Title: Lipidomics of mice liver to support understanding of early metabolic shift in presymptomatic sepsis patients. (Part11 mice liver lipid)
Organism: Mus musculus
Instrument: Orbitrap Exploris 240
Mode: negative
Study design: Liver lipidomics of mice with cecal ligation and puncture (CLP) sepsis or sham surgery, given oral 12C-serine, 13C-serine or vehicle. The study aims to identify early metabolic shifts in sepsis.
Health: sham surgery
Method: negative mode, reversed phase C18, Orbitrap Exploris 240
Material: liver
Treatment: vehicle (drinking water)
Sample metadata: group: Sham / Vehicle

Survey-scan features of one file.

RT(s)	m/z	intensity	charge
1262	1148.768	1.2e5	1
1262	1210.737	1.2e5	-
1262	620.845	1.2e5	-
1262	1200.783	1.1e5	-
1262	868.792	1.0e5	-
1262	538.883	9.0e4	-
1262	1052.771	8.9e4	-
1262	857.839	8.4e4	-
1262	786.842	4.7e5	-
1262	446.905	4.5e5	-
1262	854.829	3.9e5	1
1262	798.809	3.7e5	-
1262	730.822	2.4e5	-
1262	802.816	2.2e5	1
1262	934.786	2.1e5	-
1262	390.892	1.9e5	-
1262	666.841	1.9e5	-
1262	734.829	1.8e5	-
1262	1070.757	1.3e5	-
1262	530.867	1.3e5	-
1262	572.855	1.3e5	-
1262	1054.780	1.3e5	-
1262	814.789	1.3e5	-
1262	746.801	1.3e5	-
1262	980.779	1.3e5	-
1262	1206.726	1.3e5	-
1262	916.798	1.2e5	-
1262	560.886	1.2e5	-
1262	640.842	1.1e5	-
1262	712.838	1.0e5	-
1262	900.820	1.0e5	-
1262	462.879	9.4e4	-
1262	750.805	9.1e4	-
1262	1036.790	8.9e4	-
1262	707.843	8.7e4	-
1262	1116.753	8.0e4	-
1263	594.854	2.6e5	-
1263	458.880	2.4e5	-
1263	598.854	1.8e5	-
1263	950.763	1.6e5	-
1263	882.775	1.4e5	-
1263	696.861	1.3e5	-
1263	764.847	1.2e5	-
1263	628.874	1.2e5	-
1263	1132.729	9.4e4	-
1263	542.840	8.9e4	-
1263	1086.737	8.6e4	-
1264	310.931	4.2e5	-
1264	644.850	1.4e5	-
1264	996.758	1.4e5	-
1264	1018.750	1.4e5	-
1264	780.825	1.2e5	-
1264	984.785	8.5e4	-
1264	526.867	2.6e5	-
1264	322.904	2.4e5	-
1264	928.773	1.9e5	-
1264	792.795	1.3e5	-
1264	678.814	1.2e5	-
1264	610.827	1.2e5	-
1264	396.891	1.0e5	-
1265	656.825	1.8e5	-
1265	860.784	1.6e5	-
1265	740.785	1.1e5	-
1266	254.917	3.5e5	-
1266	724.810	1.4e5	-
1266	420.841	1.0e5	-
1266	588.837	1.4e5	-
1266	504.869	1.1e5	-
1266	201.941	8.5e4	-
1267	520.850	1.3e5	-
1267	452.862	1.2e5	-
1267	922.758	8.1e4	-
1268	384.875	1.2e5	-
1268	492.898	1.1e5	-
1273	231.918	1.4e5	-
1273	576.863	1.3e5	-
1273	252.927	1.1e5	-
1273	225.798	1.0e5	-
1273	352.853	9.4e4	-
1273	582.820	8.0e4	-
1274	272.959	1.5e5	1
1274	424.911	1.2e5	1
1275	225.897	4.7e5	-
1275	215.868	4.7e5	-
1275	239.949	4.1e5	-
1275	229.921	2.2e5	-
1275	227.894	1.5e5	-
1275	241.946	1.4e5	-
1275	205.988	9.8e4	-
1277	227.796	8.8e4	-
1278	514.833	9.5e4	-
1290	241.946	2.9e5	-
1290	227.894	2.1e5	-
1290	229.920	2.1e5	-
1290	212.911	1.2e5	-
1290	361.889	1.2e5	-
1290	498.790	9.7e4	-
1294	365.884	8.8e4	-
1294	235.926	3.0e5	-
1294	249.978	2.7e5	-
1294	225.897	2.7e5	-
1294	239.949	2.4e5	-
1300	200.859	8.2e4	-
